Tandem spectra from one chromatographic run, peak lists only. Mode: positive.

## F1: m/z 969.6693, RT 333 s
S (>25%): 969.669 | W (<5%): 967.690 967.579 966.691 966.637 965.710 965.643 133.082

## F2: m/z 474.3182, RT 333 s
S (>25%): 474.317 | M (5-25%): 419.235 363.170 | W (<5%): 472.366 471.366 455.371 420.235 364.176 351.201 314.274 313.272 309.282 308.112 307.107 251.046 239.237 217.150 177.110 155.092 133.082 111.071 89.053

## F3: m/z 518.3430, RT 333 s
S (>25%): 518.344 | M (5-25%): 516.372 515.370 | W (<5%): 507.850 507.349 485.848 485.338 447.216 442.336 441.304 395.230 371.249 309.280 307.113 232.126 210.116 178.114 166.090 133.080 117.082 113.051 89.052

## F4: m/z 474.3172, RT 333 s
S (>25%): 474.316 | M (5-25%): 455.375 419.234 363.172 307.109 | W (<5%): 472.369 471.353 456.370 420.240 364.175 314.282 313.294 313.270 252.047 251.043 240.233 239.238 217.140 188.107 161.127 133.084 89.059

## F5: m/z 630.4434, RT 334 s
S (>25%): 628.468 627.445 447.293 389.258 331.210 244.163 233.170 215.142 186.124 185.111 175.131 157.099 117.086 115.070 | M (5-25%): 621.407 564.382 505.340 425.376 387.237 313.196 273.188 81.025

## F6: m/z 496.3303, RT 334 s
S (>25%): 496.329 | M (5-25%): 381.278 | W (<5%): 494.342 493.353 485.839 485.343 463.320 439.312 423.281 395.292 382.277 377.306 351.198 333.199 295.224 277.215 244.162 233.092 177.108 155.100 141.087 102.062

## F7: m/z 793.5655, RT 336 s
S (>25%): 793.564 | W (<5%): 791.554 790.566 790.501 789.611 789.534 789.478 337.105 217.108 184.073

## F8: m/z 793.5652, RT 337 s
S (>25%): 793.565 | M (5-25%): 791.570 789.570 | W (<5%): 791.498 791.412 790.544 790.484 789.533 732.586 696.314 533.340 460.786 399.807 387.908 371.244 365.139 338.112 337.106 309.181 305.875 184.073 133.082

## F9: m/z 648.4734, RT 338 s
S (>25%): 646.466 645.470 337.104 278.989 233.175 204.152 175.131 166.126 137.105 117.086 108.082 | M (5-25%): 646.383 465.186 409.122 291.216 261.106 173.112 133.081 115.070 99.074 89.054 87.038

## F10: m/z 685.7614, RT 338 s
S (>25%): 685.761 | M (5-25%): 684.106 683.519 683.440 682.516 682.406 682.086 678.100 579.639 441.364 377.235 353.225 325.264 299.193 227.085 221.136 177.107 155.092 144.102 133.084 125.133 89.056

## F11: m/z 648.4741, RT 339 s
S (>25%): 645.464 337.106 233.173 175.131 166.127 137.103 117.087 108.081 | M (5-25%): 646.732 646.457 338.103 320.254 291.213 262.193 204.155 195.150 157.118 133.084 124.076 118.091 115.072 113.129

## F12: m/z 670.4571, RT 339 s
S (>25%): 670.455 | M (5-25%): 667.790 667.457 | W (<5%): 668.495 668.113 667.971 667.926 667.514 667.376 667.085 652.726 649.412 313.283 254.136 244.164 215.014 213.113 210.117 186.120 163.072 133.081 117.086

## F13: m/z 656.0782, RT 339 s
S (>25%): 656.078 | M (5-25%): 654.420 653.486 639.448 621.418 505.351 483.363 447.296 401.219 383.204 265.148 244.169 233.171 215.142 186.124 185.114 177.109 175.129 166.086 133.080 117.087 115.066

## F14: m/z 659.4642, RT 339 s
S (>25%): 657.079 656.748 656.411 656.077 244.166 215.143 186.122 175.130 157.101 117.086 | M (5-25%): 657.483 657.435 656.527 563.377 483.367 401.215 389.257 383.206 331.228 302.210 273.185 81.024

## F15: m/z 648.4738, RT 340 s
S (>25%): 337.107 262.196 233.175 204.152 175.131 166.125 137.102 117.086 108.081 | M (5-25%): 646.491 646.434 645.492 645.432 425.315 291.214 243.150 195.148 157.121 146.109 115.071 99.075 87.039

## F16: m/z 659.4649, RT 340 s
S (>25%): 657.484 656.746 656.411 656.077 447.290 302.207 273.188 244.166 233.178 215.144 186.123 175.132 157.099 117.087 115.072 81.024 | M (5-25%): 657.451 657.084 563.383 505.334 483.370 389.252

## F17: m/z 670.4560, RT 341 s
S (>25%): 670.456 | W (<5%): 668.463 668.119 667.985 667.790 667.566 667.504 667.458 667.082 666.765 612.715 612.389 612.049 505.344 447.295 331.230 311.270 259.170 244.160 215.143 157.100 117.086

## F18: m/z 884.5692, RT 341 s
S (>25%): 884.568 | M (5-25%): 882.595 882.085 | W (<5%): 882.859 881.606 881.556 881.141 880.594 880.518 880.460 873.583 852.566 852.066 463.247 419.232 314.242 243.151 232.132 177.109 133.082 89.053 87.039

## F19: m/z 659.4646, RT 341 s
S (>25%): 657.495 447.294 302.207 273.185 244.162 233.174 215.143 186.122 185.114 175.128 157.101 117.086 115.070 81.025 | M (5-25%): 656.421 621.418 563.380 505.346 429.286 389.252 387.235 255.159

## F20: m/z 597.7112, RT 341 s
S (>25%): 597.710 | M (5-25%): 595.722 265.147 210.112 89.053 | W (<5%): 596.064 595.535 595.419 595.373 590.051 583.348 569.323 437.966 309.239 254.137 221.135 188.101 177.107 166.085 133.082 117.084 85.094

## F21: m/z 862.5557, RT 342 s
S (>25%): 862.555 | M (5-25%): 860.578 860.075 | W (<5%): 860.903 859.588 859.521 858.607 852.557 830.554 830.046 829.554 430.260 341.345 265.159 232.126 221.134 188.100 177.112 166.087 144.072 133.083 89.051

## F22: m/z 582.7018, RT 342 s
S (>25%): 582.699 | W (<5%): 581.046 580.414 579.434 579.385 575.713 575.374 491.273 427.229 377.211 309.180 298.167 265.166 235.792 232.123 188.100 177.109 166.084 144.075 133.080 89.053

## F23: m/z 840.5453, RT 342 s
S (>25%): 840.542 | M (5-25%): 838.564 838.061 | W (<5%): 839.013 837.587 837.555 836.575 836.524 365.125 341.340 243.158 221.141 212.133 199.122 188.101 177.109 175.131 175.095 166.085 133.082 89.055 87.037

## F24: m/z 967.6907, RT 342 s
S (>25%): 967.688 | M (5-25%): 885.070 884.572 | W (<5%): 965.607 964.498 963.736 963.610 886.585 886.080 885.567 505.351 466.336 251.182 173.151

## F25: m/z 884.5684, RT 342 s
S (>25%): 884.570 | M (5-25%): 882.587 882.095 880.599 852.071 | W (<5%): 882.673 882.351 881.686 881.639 853.052 852.564 851.567 796.517 417.239 385.331 380.278 341.336 221.131 177.109 166.089 133.084 117.088

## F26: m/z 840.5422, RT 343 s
S (>25%): 840.542 | M (5-25%): 838.561 838.063 | W (<5%): 837.594 837.543 836.576 808.538 808.044 807.535 403.310 377.212 341.340 336.260 327.201 232.125 221.135 188.101 177.110 166.086 133.082 117.086 89.054

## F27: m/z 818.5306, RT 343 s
S (>25%): 818.529 | M (5-25%): 816.555 816.052 | W (<5%): 815.564 815.484 814.577 808.028 807.545 786.024 507.364 480.343 438.292 283.176 243.150 221.135 210.112 188.101 177.111 175.128 133.082 117.089 89.054

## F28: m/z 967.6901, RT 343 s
S (>25%): 967.689 | W (<5%): 965.641 964.751 964.693 964.632 964.502 963.740 963.599 886.073 885.567 885.061 884.574

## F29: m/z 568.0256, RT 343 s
S (>25%): 568.026 | M (5-25%): 188.106 | W (<5%): 566.385 565.428 560.706 560.313 349.242 336.764 314.246 276.163 265.161 265.141 217.100 206.789 199.118 177.112 166.089 144.074 133.081 102.061 89.053 85.093

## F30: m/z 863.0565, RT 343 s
S (>25%): 863.056 | M (5-25%): 861.082 860.574 860.079 | W (<5%): 860.493 860.002 859.644 859.585 859.527 829.536 807.536 775.002 499.353 385.365 351.188 254.153 232.131 211.130 188.102 144.072 89.054 83.081

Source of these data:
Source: Homo sapiens
Instrument: maXis
Material: skin
Clinical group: healthy
Data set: DrugMetabolism
Keywords: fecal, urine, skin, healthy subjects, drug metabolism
